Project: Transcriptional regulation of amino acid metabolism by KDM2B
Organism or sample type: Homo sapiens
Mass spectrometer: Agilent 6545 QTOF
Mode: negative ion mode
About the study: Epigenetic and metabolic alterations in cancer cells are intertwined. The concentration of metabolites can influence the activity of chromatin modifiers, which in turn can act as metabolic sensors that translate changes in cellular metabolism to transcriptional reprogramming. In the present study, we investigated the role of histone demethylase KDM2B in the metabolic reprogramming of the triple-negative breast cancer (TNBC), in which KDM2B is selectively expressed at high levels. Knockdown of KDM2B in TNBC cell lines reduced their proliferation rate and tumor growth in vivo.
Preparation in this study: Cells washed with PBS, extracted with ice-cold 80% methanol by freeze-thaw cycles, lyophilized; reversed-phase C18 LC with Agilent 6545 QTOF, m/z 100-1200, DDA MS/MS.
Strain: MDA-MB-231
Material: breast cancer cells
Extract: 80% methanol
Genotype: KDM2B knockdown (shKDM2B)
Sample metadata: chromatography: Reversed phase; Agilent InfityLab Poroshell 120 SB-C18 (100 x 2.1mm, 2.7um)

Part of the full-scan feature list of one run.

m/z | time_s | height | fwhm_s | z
377.1133 | 103 | 9.3e4 | 4 | -
659.1218 | 103 | 6.8e4 | 3 | -
774.1155 | 103 | 6.7e4 | 4 | -
639.9376 | 103 | 4.7e4 | 6 | -
208.9825 | 104 | 3.1e5 | 5 | -
269.0252 | 104 | 2.8e5 | 3 | -
313.0513 | 104 | 1.4e5 | 3 | -
648.9309 | 104 | 1.1e5 | 5 | -
99.0072 | 104 | 9.1e4 | 13 | -
443.9750 | 104 | 8.6e4 | 4 | -
448.0180 | 104 | 8.4e4 | 3 | -
244.0503 | 104 | 7.8e4 | 3 | -
424.9774 | 104 | 5.4e4 | 11 | -
244.9230 | 104 | 4.3e4 | 11 | -
164.0375 | 105 | 1.4e5 | 6 | -
474.1045 | 105 | 9.0e4 | 3 | -
233.9460 | 105 | 4.4e4 | 6 | -
498.1034 | 105 | 3.6e5 | 4 | 1
256.0938 | 105 | 2.9e5 | 4 | -
542.0672 | 105 | 2.5e5 | 4 | 1
854.1291 | 105 | 1.7e5 | 4 | 1
325.0150 | 105 | 1.2e5 | 4 | -
564.0491 | 105 | 9.6e4 | 3 | -
178.9194 | 105 | 7.1e4 | 3 | -
876.1108 | 105 | 7.0e4 | 3 | -
413.0801 | 105 | 6.9e4 | 4 | -
166.0133 | 105 | 5.6e4 | 6 | -
603.9643 | 105 | 4.1e4 | 11 | -
359.0486 | 106 | 2.7e5 | 4 | -
291.0529 | 106 | 1.1e5 | 5 | -
884.0649 | 106 | 7.3e4 | 5 | -
361.0391 | 106 | 5.9e4 | 4 | -
235.0084 | 106 | 5.3e4 | 3 | -
104.0338 | 106 | 4.3e4 | 45 | -
199.0713 | 106 | 4.2e4 | 4 | -
656.0256 | 106 | 4.1e4 | 2 | -
572.0806 | 106 | 4.0e4 | 4 | -
448.9920 | 107 | 1.5e5 | 4 | -
368.9627 | 107 | 1.5e5 | 5 | -
408.0109 | 107 | 1.4e5 | 5 | -
381.0297 | 107 | 1.2e5 | 3 | -
390.9446 | 107 | 1.1e5 | 5 | -
503.0055 | 107 | 8.1e4 | 3 | -
619.0366 | 107 | 7.0e4 | 4 | -
524.9894 | 107 | 6.3e4 | 4 | -
421.0035 | 107 | 5.7e4 | 4 | -
185.0561 | 107 | 5.5e4 | 4 | -
374.9598 | 107 | 5.4e4 | 4 | 2
625.9464 | 107 | 4.8e4 | 8 | -
285.9415 | 107 | 4.0e4 | 4 | -
435.9589 | 107 | 3.9e4 | 4 | -
263.0212 | 107 | 3.7e4 | 4 | -
280.9884 | 107 | 3.4e5 | 6 | -
203.0484 | 107 | 2.9e5 | 4 | -
216.0189 | 107 | 2.4e5 | 6 | -
275.0218 | 107 | 1.6e5 | 5 | -
364.0827 | 107 | 1.6e5 | 4 | 1
289.9363 | 107 | 1.5e5 | 6 | -
332.9607 | 107 | 1.3e5 | 6 | 1
293.0319 | 107 | 1.1e5 | 5 | -
279.9079 | 107 | 8.7e4 | 6 | -
308.9340 | 107 | 7.5e4 | 5 | -
296.9630 | 107 | 6.8e4 | 5 | -
330.9158 | 107 | 6.0e4 | 6 | -
286.9338 | 107 | 5.9e4 | 6 | -
290.9448 | 107 | 5.2e4 | 4 | -
275.9975 | 107 | 5.1e4 | 5 | -
401.4152 | 107 | 4.9e4 | 4 | -
412.9269 | 107 | 4.7e4 | 4 | -
137.0231 | 107 | 4.7e4 | 16 | -
315.8847 | 107 | 4.4e4 | 5 | -
264.9517 | 107 | 4.3e4 | 3 | -
741.9803 | 107 | 4.2e4 | 4 | -
463.9989 | 107 | 4.1e4 | 9 | -
261.0229 | 108 | 1.2e5 | 4 | -
328.9191 | 108 | 8.7e4 | 6 | -
605.9120 | 108 | 6.3e4 | 19 | -
348.9760 | 108 | 5.6e4 | 4 | -
228.0637 | 109 | 7.4e4 | 9 | -
403.9984 | 109 | 7.0e4 | 11 | -
232.9437 | 109 | 4.2e4 | 8 | -
289.0672 | 110 | 2.6e5 | 4 | -
243.0620 | 110 | 1.8e5 | 6 | -
507.1392 | 110 | 1.5e5 | 5 | 1
434.1344 | 110 | 1.2e5 | 5 | 1
198.9169 | 110 | 9.2e4 | 12 | -
170.9432 | 110 | 4.8e4 | 7 | -
182.8957 | 110 | 3.7e4 | 6 | -
302.0991 | 110 | 2.4e5 | 5 | -
132.9450 | 110 | 1.9e5 | 9 | -
594.8777 | 110 | 8.0e4 | 10 | -
152.8824 | 110 | 6.8e4 | 9 | -
585.9287 | 110 | 5.7e4 | 10 | -
660.1558 | 110 | 5.5e4 | 4 | -
558.8996 | 110 | 4.6e4 | 24 | -
238.9312 | 110 | 4.3e4 | 6 | -
682.1388 | 110 | 4.0e4 | 4 | -
188.0242 | 110 | 3.8e4 | 4 | -
142.9950 | 111 | 3.1e5 | 10 | -
164.9559 | 111 | 2.8e5 | 9 | -
150.0548 | 111 | 2.0e5 | 4 | 1
206.0395 | 111 | 1.6e5 | 4 | -
604.9050 | 111 | 1.4e5 | 23 | -
166.0500 | 111 | 1.0e5 | 3 | -
180.9720 | 111 | 1.0e5 | 6 | -
576.9098 | 111 | 8.8e4 | 19 | 1
292.9316 | 111 | 7.4e4 | 3 | -
144.0336 | 111 | 6.9e4 | 16 | -
150.8855 | 111 | 6.5e4 | 11 | -
295.0699 | 111 | 6.3e4 | 6 | -
231.0982 | 111 | 5.1e4 | 6 | -
294.9282 | 111 | 5.0e4 | 3 | -
503.9592 | 111 | 4.5e4 | 20 | -
236.0533 | 111 | 4.2e4 | 3 | -
266.0840 | 111 | 3.9e4 | 4 | -
213.8884 | 112 | 1.7e5 | 6 | -
548.0712 | 112 | 1.0e5 | 5 | -
164.8348 | 112 | 7.1e4 | 17 | -
554.1239 | 112 | 6.9e4 | 6 | -
558.0980 | 112 | 5.7e4 | 4 | -
212.8861 | 112 | 5.3e4 | 5 | -
234.8940 | 112 | 5.1e4 | 9 | -
225.8969 | 112 | 4.6e4 | 8 | -
162.8379 | 112 | 2.3e5 | 13 | -
526.0889 | 112 | 2.0e5 | 5 | 1
500.1188 | 112 | 1.5e5 | 6 | 1
215.8858 | 112 | 1.1e5 | 6 | -
205.8388 | 112 | 8.7e4 | 4 | -
154.0609 | 112 | 8.2e4 | 3 | -
113.9875 | 112 | 8.1e4 | 10 | -
88.0025 | 112 | 6.3e4 | 34 | -
504.1072 | 112 | 5.5e4 | 4 | -
221.9020 | 112 | 5.1e4 | 11 | -
136.9084 | 112 | 4.2e4 | 7 | -
125.8717 | 112 | 4.1e4 | 5 | -
160.8407 | 113 | 2.3e5 | 19 | -
348.0470 | 113 | 1.4e5 | 5 | -
566.1075 | 113 | 1.4e5 | 6 | 1
358.0758 | 113 | 1.2e5 | 4 | 1
207.9305 | 113 | 7.5e4 | 7 | -
350.0435 | 113 | 4.3e4 | 6 | -
513.5141 | 113 | 4.2e4 | 5 | -
288.1199 | 114 | 7.1e4 | 6 | -
190.0170 | 114 | 6.7e4 | 16 | -
245.9489 | 114 | 6.2e4 | 6 | -
388.0657 | 114 | 5.9e4 | 7 | -
270.0052 | 114 | 3.7e4 | 6 | -
240.0485 | 115 | 1.6e5 | 8 | -
342.0441 | 115 | 1.2e5 | 4 | -
346.0301 | 115 | 9.2e4 | 3 | -
421.1032 | 115 | 7.4e4 | 6 | -
326.0916 | 115 | 7.2e4 | 7 | -
294.8677 | 115 | 5.0e4 | 8 | -
680.1118 | 115 | 4.2e4 | 3 | -
176.0361 | 115 | 2.9e5 | 13 | -
347.0472 | 115 | 2.7e5 | 6 | -
204.0325 | 115 | 1.9e5 | 6 | -
619.1543 | 115 | 1.1e5 | 3 | -
308.0988 | 115 | 1.0e5 | 5 | -
200.0556 | 115 | 9.9e4 | 6 | -
242.0277 | 115 | 9.4e4 | 6 | -
98.9476 | 115 | 9.1e4 | 6 | -
291.8771 | 115 | 7.5e4 | 8 | -
163.0045 | 115 | 7.1e4 | 13 | -
205.0515 | 115 | 7.0e4 | 14 | -
641.1368 | 115 | 5.1e4 | 3 | -
574.8945 | 115 | 4.7e4 | 16 | -
219.0309 | 115 | 4.4e4 | 13 | -
377.9484 | 115 | 4.3e4 | 5 | -
200.8045 | 115 | 3.8e4 | 8 | -
126.0187 | 116 | 2.2e5 | 6 | -
441.1129 | 116 | 1.8e5 | 4 | -
687.9431 | 116 | 1.6e5 | 6 | 1
253.9078 | 116 | 9.2e4 | 5 | -
419.1308 | 116 | 9.0e4 | 3 | -
213.0122 | 116 | 8.3e4 | 6 | -
355.9951 | 116 | 6.7e4 | 5 | -
211.9958 | 116 | 5.8e4 | 8 | -
678.9946 | 116 | 5.7e4 | 7 | -
244.1298 | 116 | 5.4e4 | 4 | -
407.1232 | 116 | 5.1e4 | 3 | -
457.1005 | 116 | 4.6e4 | 6 | -
124.0060 | 116 | 4.5e4 | 19 | -
172.0412 | 116 | 4.3e4 | 6 | -
593.0420 | 116 | 4.2e4 | 5 | -
125.1291 | 116 | 4.0e4 | 6 | -
383.9391 | 116 | 3.8e4 | 7 | -
348.9724 | 116 | 3.6e4 | 5 | -
481.9775 | 117 | 3.5e5 | 51 | -
295.0339 | 117 | 3.4e5 | 5 | 1
98.0233 | 117 | 1.8e5 | 11 | -
581.1088 | 117 | 1.6e5 | 4 | -
440.0393 | 117 | 1.3e5 | 4 | -
231.0301 | 117 | 1.3e5 | 6 | -
147.0287 | 117 | 1.1e5 | 5 | -
424.0670 | 117 | 1.1e5 | 4 | -
755.0759 | 117 | 9.1e4 | 8 | -
82.0282 | 117 | 6.3e4 | 6 | -
234.0595 | 117 | 6.2e4 | 7 | -
224.0168 | 117 | 4.7e4 | 6 | -
352.0001 | 117 | 4.4e4 | 5 | -
466.0506 | 117 | 3.8e4 | 8 | -
349.9416 | 117 | 3.7e4 | 4 | -
292.8711 | 117 | 3.5e5 | 9 | -
327.9601 | 117 | 1.5e5 | 5 | -
357.0022 | 117 | 1.4e5 | 5 | -
399.0187 | 117 | 1.3e5 | 6 | -
286.8814 | 117 | 9.5e4 | 8 | -
657.0137 | 117 | 8.9e4 | 7 | -
377.0362 | 117 | 8.7e4 | 6 | -
218.0662 | 117 | 8.3e4 | 5 | -
446.0582 | 117 | 7.6e4 | 4 | -
488.0437 | 117 | 7.1e4 | 6 | -
268.9634 | 117 | 7.0e4 | 6 | -
381.9432 | 117 | 5.6e4 | 7 | -
235.0625 | 117 | 4.8e4 | 6 | -
338.0219 | 117 | 4.5e4 | 5 | -
407.9885 | 117 | 4.3e4 | 3 | -
435.1186 | 117 | 3.8e4 | 4 | -
201.8012 | 118 | 3.2e5 | 8 | -
137.0341 | 118 | 1.6e5 | 4 | -
133.0494 | 118 | 1.6e5 | 3 | -
567.9151 | 118 | 1.5e5 | 21 | -
339.0150 | 118 | 1.1e5 | 5 | -
227.9596 | 118 | 8.4e4 | 7 | -
255.9046 | 118 | 6.5e4 | 5 | -
341.0298 | 118 | 6.1e4 | 6 | -
263.0708 | 118 | 5.5e4 | 7 | -
554.0189 | 118 | 4.7e4 | 6 | -
186.9964 | 119 | 1.9e5 | 7 | -
111.0074 | 119 | 1.6e5 | 5 | -
193.8146 | 119 | 1.4e5 | 10 | -
201.9668 | 119 | 1.0e5 | 8 | -
324.0333 | 119 | 3.8e4 | 3 | -
444.0699 | 119 | 3.7e5 | 8 | 1
311.0867 | 119 | 9.5e4 | 3 | -
273.9657 | 119 | 9.1e4 | 8 | -
289.8803 | 119 | 7.5e4 | 9 | -
272.9580 | 119 | 7.1e4 | 9 | -
101.0037 | 120 | 3.3e5 | 6 | -
264.0102 | 120 | 1.4e5 | 5 | -
543.9659 | 120 | 9.4e4 | 17 | -
243.9523 | 120 | 8.7e4 | 4 | -
178.0154 | 120 | 5.3e4 | 15 | -
116.0339 | 121 | 2.0e5 | 7 | -
321.0761 | 121 | 1.1e5 | 5 | -
218.0196 | 121 | 7.0e4 | 2 | -
387.2246 | 121 | 6.8e4 | 3 | -
193.0152 | 121 | 4.7e4 | 11 | -
378.0980 | 121 | 2.4e5 | 5 | 1
154.9269 | 121 | 1.6e5 | 5 | -
157.0105 | 121 | 1.5e5 | 5 | -
164.9559 | 121 | 1.3e5 | 6 | -
132.9450 | 121 | 1.2e5 | 3 | -
295.0932 | 121 | 1.1e5 | 3 | -
294.1587 | 121 | 8.8e4 | 3 | -
205.8390 | 121 | 5.8e4 | 5 | -
368.1440 | 121 | 4.7e4 | 3 | -
485.1018 | 121 | 3.9e4 | 5 | -
136.9084 | 121 | 3.6e4 | 8 | -
285.1065 | 122 | 8.6e4 | 3 | -
180.8987 | 122 | 7.1e4 | 8 | -
253.0961 | 122 | 6.7e4 | 4 | -
245.0777 | 122 | 5.9e4 | 11 | -
148.9512 | 123 | 3.0e5 | 4 | -
244.0457 | 123 | 9.8e4 | 3 | -
148.0424 | 123 | 9.2e4 | 4 | -
315.0961 | 123 | 4.2e4 | 3 | -
274.1770 | 123 | 4.0e4 | 5 | -
346.0559 | 123 | 9.3e4 | 4 | -
569.5579 | 123 | 8.2e4 | 5 | 2
709.1207 | 124 | 3.2e5 | 5 | 1
917.2236 | 124 | 2.8e5 | 4 | 2
655.1091 | 124 | 2.8e5 | 6 | 1
322.0717 | 124 | 1.7e5 | 5 | -
928.2109 | 124 | 1.3e5 | 4 | 2
585.0222 | 124 | 1.2e5 | 6 | 2
731.1029 | 124 | 9.1e4 | 5 | 1
292.0480 | 124 | 7.7e4 | 6 | -
304.0611 | 124 | 7.1e4 | 4 | -
328.0581 | 124 | 6.7e4 | 5 | -
637.5991 | 124 | 6.5e4 | 4 | 2
203.1027 | 124 | 6.0e4 | 5 | -
231.0141 | 124 | 5.9e4 | 5 | -
593.0203 | 124 | 5.4e4 | 4 | 1
320.0922 | 124 | 5.2e4 | 3 | -
789.0888 | 124 | 5.1e4 | 5 | -
219.0800 | 124 | 5.0e4 | 3 | -
267.9968 | 124 | 4.9e4 | 7 | -
966.2085 | 124 | 4.9e4 | 2 | -
648.5938 | 124 | 4.8e4 | 4 | 1
627.1398 | 124 | 4.3e4 | 6 | -
628.1460 | 124 | 4.1e4 | 5 | -
278.0256 | 124 | 4.0e4 | 4 | -
644.1180 | 124 | 4.0e4 | 4 | 2
633.6290 | 124 | 3.9e4 | 4 | -
939.2048 | 124 | 3.8e4 | 4 | 2
246.0147 | 125 | 3.7e5 | 6 | 1
256.0432 | 125 | 3.6e5 | 6 | 1
377.1202 | 125 | 3.2e5 | 4 | -
170.0448 | 125 | 2.6e5 | 6 | -
147.0285 | 125 | 2.2e5 | 8 | -
649.0994 | 125 | 1.8e5 | 5 | 1
182.9903 | 125 | 1.8e5 | 6 | -
665.0646 | 125 | 1.6e5 | 5 | 1
399.1014 | 125 | 1.2e5 | 4 | 1
286.0334 | 125 | 1.1e5 | 5 | -
102.0546 | 125 | 8.9e4 | 6 | -
664.0564 | 125 | 8.5e4 | 4 | -
354.0614 | 125 | 7.4e4 | 6 | -
272.0178 | 125 | 5.8e4 | 5 | -
326.0486 | 125 | 5.6e4 | 3 | -
287.9809 | 125 | 5.3e4 | 4 | -
701.0402 | 125 | 5.0e4 | 5 | -
163.0237 | 125 | 4.8e4 | 4 | -
864.6430 | 125 | 4.7e4 | 5 | 2
844.1712 | 125 | 4.6e4 | 3 | -
671.0815 | 125 | 3.9e4 | 6 | -
875.6352 | 125 | 3.7e4 | 4 | -
101.0230 | 125 | 2.8e5 | 3 | -
397.0915 | 125 | 1.0e5 | 4 | -
277.0859 | 125 | 7.3e4 | 4 | -
622.1356 | 125 | 4.6e4 | 4 | 2
360.1417 | 126 | 4.8e4 | 5 | -
340.0584 | 126 | 3.9e4 | 4 | -
391.1128 | 127 | 9.6e4 | 3 | 1
293.0815 | 127 | 8.1e4 | 6 | -
131.0335 | 127 | 7.7e4 | 18 | -
413.0941 | 127 | 4.2e4 | 3 | -
319.0786 | 128 | 3.5e5 | 5 | -
299.0373 | 128 | 3.4e5 | 5 | -
111.0185 | 128 | 2.6e5 | 6 | -
359.0728 | 128 | 2.3e5 | 4 | -
150.0548 | 128 | 1.5e5 | 4 | -
372.1050 | 128 | 1.4e5 | 4 | -
333.0936 | 128 | 1.2e5 | 4 | -
452.0986 | 128 | 9.1e4 | 4 | -
163.0389 | 128 | 6.7e4 | 3 | -
296.0772 | 128 | 5.8e4 | 4 | -
264.0279 | 128 | 5.7e4 | 6 | -
395.0959 | 128 | 4.2e4 | 3 | -
226.0717 | 128 | 3.5e5 | 4 | -
341.0384 | 128 | 2.2e5 | 4 | -
357.0549 | 128 | 2.0e5 | 5 | -
327.0236 | 128 | 1.8e5 | 4 | -
212.0556 | 128 | 1.8e5 | 4 | -
218.0394 | 128 | 1.7e5 | 4 | -
325.9968 | 128 | 1.4e5 | 4 | -
346.1259 | 128 | 1.3e5 | 4 | -
300.0255 | 128 | 1.3e5 | 6 | -
110.0233 | 128 | 1.1e5 | 5 | -
451.0363 | 128 | 9.7e4 | 4 | -
739.9754 | 128 | 9.1e4 | 5 | 1
311.0499 | 128 | 8.8e4 | 5 | -
542.2137 | 128 | 8.2e4 | 4 | -
230.0663 | 128 | 8.2e4 | 4 | -
228.0873 | 128 | 8.2e4 | 4 | -
461.0651 | 128 | 8.1e4 | 4 | -
265.0498 | 128 | 8.1e4 | 4 | -
84.9496 | 128 | 7.4e4 | 13 | -
596.1341 | 128 | 6.9e4 | 3 | -
586.1773 | 128 | 6.9e4 | 4 | 1
495.1174 | 128 | 6.3e4 | 4 | -
329.0210 | 128 | 5.5e4 | 4 | -
370.9945 | 128 | 5.4e4 | 6 | -
269.0587 | 128 | 5.3e4 | 5 | -
453.0345 | 128 | 4.7e4 | 4 | -
324.9888 | 128 | 4.1e4 | 6 | -
200.0557 | 128 | 4.1e4 | 5 | -
441.0805 | 129 | 7.8e4 | 5 | -
253.9988 | 129 | 6.0e4 | 5 | -
310.0245 | 129 | 3.9e4 | 5 | -
122.0233 | 129 | 3.8e4 | 51 | -
435.1187 | 130 | 3.4e5 | 4 | 1
247.0390 | 130 | 1.3e5 | 5 | -
316.0415 | 130 | 8.7e4 | 7 | -
418.0405 | 130 | 6.7e4 | 6 | -
106.0212 | 130 | 4.4e4 | 76 | -
400.0029 | 130 | 3.9e4 | 5 | -
176.0239 | 130 | 1.5e5 | 9 | -
187.1079 | 130 | 7.9e4 | 4 | -
336.0603 | 130 | 5.2e4 | 4 | -
185.0059 | 131 | 3.4e5 | 5 | -
330.0354 | 131 | 2.8e5 | 4 | 1
257.0274 | 131 | 1.4e5 | 4 | -
214.9958 | 131 | 6.8e4 | 4 | -
236.9778 | 131 | 6.5e4 | 4 | -
251.0706 | 131 | 3.8e4 | 4 | -
258.1822 | 132 | 8.5e4 | 4 | 1
216.9434 | 132 | 5.6e4 | 4 | -
277.8606 | 133 | 2.2e5 | 4 | 1
281.8547 | 133 | 6.5e4 | 4 | -
241.8840 | 133 | 4.2e4 | 5 | -
378.0962 | 133 | 1.2e5 | 9 | 1
259.0048 | 133 | 1.1e5 | 4 | -
272.8725 | 133 | 6.7e4 | 4 | -
308.8491 | 133 | 5.2e4 | 4 | -
343.1223 | 133 | 4.9e4 | 5 | -
274.8693 | 133 | 4.3e4 | 4 | -
584.1401 | 133 | 3.8e4 | 10 | -
